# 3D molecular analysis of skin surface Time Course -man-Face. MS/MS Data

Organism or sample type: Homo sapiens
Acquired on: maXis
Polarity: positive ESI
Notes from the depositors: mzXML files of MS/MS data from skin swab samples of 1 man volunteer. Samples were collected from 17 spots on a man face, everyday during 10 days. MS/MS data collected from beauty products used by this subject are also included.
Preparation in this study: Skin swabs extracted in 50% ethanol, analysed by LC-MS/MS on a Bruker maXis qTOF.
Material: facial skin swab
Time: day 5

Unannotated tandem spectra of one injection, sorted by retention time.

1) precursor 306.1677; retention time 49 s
# mz	rel_int
130.0014	39.4
141.0134	39.4
160.9080	36.2
175.0695	100.0
184.1025	55.3
220.1319	30.9
245.1054	53.2
259.9851	5.3
261.0259	51.1
272.0667	30.9
288.1539	86.2
304.1263	45.8
304.1927	44.7

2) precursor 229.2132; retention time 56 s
# mz	rel_int
98.0227	72.8
103.0776	65.4
115.0538	66.6
116.0591	61.7
121.1024	64.2
122.1032	56.8
132.1058	64.2
153.0093	71.6
172.0829	59.2
181.0582	51.9
183.1140	100.0
185.0435	63.0
190.9816	59.2
195.1730	54.3
198.0962	53.1
203.1762	63.0
210.0477	54.3
229.2155	56.8

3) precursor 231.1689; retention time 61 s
# mz	rel_int
98.0779	32.5
117.0736	30.2
118.0901	29.4
128.0594	34.9
131.9558	8.7
144.0071	27.0
183.1155	35.7
203.9429	56.3
204.9988	20.6
214.9071	26.2
228.9684	45.2
229.1528	100.0
229.2185	59.5
231.1692	39.7

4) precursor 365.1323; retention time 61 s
# mz	rel_int
111.9560	14.4
131.0839	35.6
139.0375	26.9
188.0090	39.4
227.9967	5.8
238.2276	45.2
251.0993	25.0
253.1471	41.4
255.2478	4.8
266.2579	31.7
266.8915	38.5
268.8754	38.5
269.1267	55.8
281.1761	6.7
300.1552	28.9
326.9799	33.6
349.1308	31.7
365.1347	100.0

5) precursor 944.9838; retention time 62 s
# mz	rel_int
174.0545	74.1
237.1137	72.2
257.0475	83.3
382.6740	38.9
396.8071	77.8
481.5528	53.7
561.0172	68.5
562.7297	53.7
577.1835	53.7
646.8558	55.5
685.3981	61.1
710.9023	48.2
745.7321	48.2
786.7227	64.8
885.2083	61.1
908.8969	48.2
928.8298	100.0
944.9935	85.2

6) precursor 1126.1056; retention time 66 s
# mz	rel_int
146.0603	63.0
159.0854	47.8
168.0650	59.8
188.0676	53.3
205.0957	100.0
211.1076	50.0
248.0556	46.7
512.5612	37.0
517.1358	37.0
623.9793	51.1
692.7648	45.7
789.9919	40.2
849.6526	41.3
867.3980	34.8
913.9442	51.1
922.0250	39.1
932.3027	40.2
1042.2938	46.7

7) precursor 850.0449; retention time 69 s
# mz	rel_int
258.9625	23.1
335.1496	37.4
416.9425	36.3
468.3673	34.1
500.9173	47.2
560.9278	54.9
594.0405	34.1
595.5453	39.6
663.9349	39.6
672.9398	45.0
675.8445	56.1
675.9791	34.1
697.7347	30.8
700.4711	25.3
742.9197	33.0
787.5048	35.2
808.0038	100.0
850.0556	79.1

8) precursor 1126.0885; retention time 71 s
# mz	rel_int
188.0705	36.7
203.0543	45.8
205.0963	100.0
209.0825	46.7
211.0903	40.0
325.9910	33.3
473.3294	33.3
525.8213	30.8
571.6694	37.5
613.9920	39.2
789.9920	38.3
816.9406	31.7
840.7941	35.0
843.5433	53.3
899.6027	30.8
921.9946	30.0
934.7110	48.3
970.9069	35.8

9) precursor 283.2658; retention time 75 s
# mz	rel_int
99.0520	50.0
129.0952	89.6
153.1323	83.3
162.9543	77.1
166.0943	100.0
215.1958	68.8
221.0836	72.9
226.0686	93.8
232.7422	60.4
240.2345	64.6
243.2299	89.6
244.2335	66.7
257.2548	95.8
275.0489	33.3
280.0990	83.3

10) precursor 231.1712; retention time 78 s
# mz	rel_int
103.0736	50.0
109.1477	36.7
118.0858	92.2
121.1025	37.8
136.0405	34.4
139.1079	45.6
146.0492	45.6
180.1195	6.7
183.1101	55.6
185.1302	40.0
193.1359	5.6
211.0614	58.9
213.1513	51.1
216.0524	55.6
229.1191	100.0
229.1432	67.8
229.2306	54.4

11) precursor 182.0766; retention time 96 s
# mz	rel_int
97.9715	86.0
125.0614	22.0
141.9580	90.0
142.9700	100.0
143.9545	84.0
143.9975	84.0
145.0023	64.0
163.0764	100.0
166.0970	86.0

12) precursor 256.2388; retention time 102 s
# mz	rel_int
114.9791	70.2
135.1120	68.1
149.1320	87.3
163.1464	93.6
170.0135	93.6
179.1857	87.3
181.1546	91.5
213.9219	80.9
219.2092	74.5
235.9383	55.3
237.2209	83.0
247.2256	100.0
254.1137	80.9
